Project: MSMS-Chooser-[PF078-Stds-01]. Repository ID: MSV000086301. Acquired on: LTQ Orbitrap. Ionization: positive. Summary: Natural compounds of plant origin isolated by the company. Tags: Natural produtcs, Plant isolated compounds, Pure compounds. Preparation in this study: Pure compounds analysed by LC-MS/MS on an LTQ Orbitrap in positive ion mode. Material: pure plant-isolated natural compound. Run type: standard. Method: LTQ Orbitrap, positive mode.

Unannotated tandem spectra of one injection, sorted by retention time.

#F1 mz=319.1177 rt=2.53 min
84.960 78
90.110 4
102.970 7
111.044 6
112.075 4
133.153 4
137.060 31
162.973 66
174.042 4
180.984 100
198.995 7
199.076 6
203.999 4
223.038 10
227.069 12
240.987 32
259.096 48
319.117 14

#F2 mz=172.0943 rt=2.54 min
51.040 3
71.930 4
84.960 5
89.940 26
94.032 22
95.936 3
107.950 20
122.019 8
125.961 11
128.951 4
130.966 25
132.004 4
148.977 76
150.014 17
172.094 100

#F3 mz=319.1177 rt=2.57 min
84.960 58
92.010 7
121.940 3
137.059 10
162.973 56
180.984 100
198.994 9
240.987 34
259.096 14

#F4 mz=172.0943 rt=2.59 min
57.059 3
71.930 4
84.960 4
89.940 20
94.032 16
107.950 12
112.956 3
122.019 6
125.961 9
130.966 27
132.003 3
148.977 58
150.014 17
163.819 3
172.094 100

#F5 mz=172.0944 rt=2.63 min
55.935 3
71.930 4
84.960 6
89.940 26
94.032 23
107.950 12
122.019 9
125.961 12
128.951 5
130.966 22
132.003 5
148.977 65
150.014 19
172.094 100

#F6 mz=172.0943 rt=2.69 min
71.930 8
72.938 3
84.960 7
89.879 3
89.940 24
92.004 5
94.032 21
99.882 4
107.950 16
122.019 10
125.961 11
130.966 22
148.977 61
150.014 15
172.094 100

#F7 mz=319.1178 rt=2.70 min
56.938 4
84.960 57
102.970 7
109.065 21
133.028 7
137.059 34
151.039 24
151.075 15
162.973 59
167.070 80
180.984 100
198.994 11
240.987 39
271.059 11
278.039 6
286.081 12
301.109 10
319.117 19

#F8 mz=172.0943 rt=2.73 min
84.960 4
89.940 20
90.949 3
94.032 18
99.003 3
105.935 3
107.950 12
107.983 3
122.019 6
125.961 6
130.966 22
146.962 3
148.977 51
150.014 14
172.094 100

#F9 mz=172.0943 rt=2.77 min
71.930 3
84.960 4
89.940 17
94.032 25
107.951 7
122.019 13
125.961 11
128.950 4
130.966 22
148.977 64
150.014 21
159.880 3
172.094 100

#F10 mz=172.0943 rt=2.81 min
66.010 3
71.930 7
84.960 6
89.940 22
92.011 3
94.023 3
94.032 23
105.935 4
107.951 16
122.019 7
125.961 12
130.966 23
148.977 66
150.014 19
172.094 100

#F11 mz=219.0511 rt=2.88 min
61.011 15
73.949 3
79.022 13
129.891 3
133.959 4
159.007 100
195.960 4
200.999 6

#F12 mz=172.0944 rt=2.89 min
84.961 3
89.940 18
92.005 4
94.032 19
99.003 4
107.950 10
122.019 6
125.961 9
130.896 3
130.966 18
148.977 52
150.014 17
172.094 100
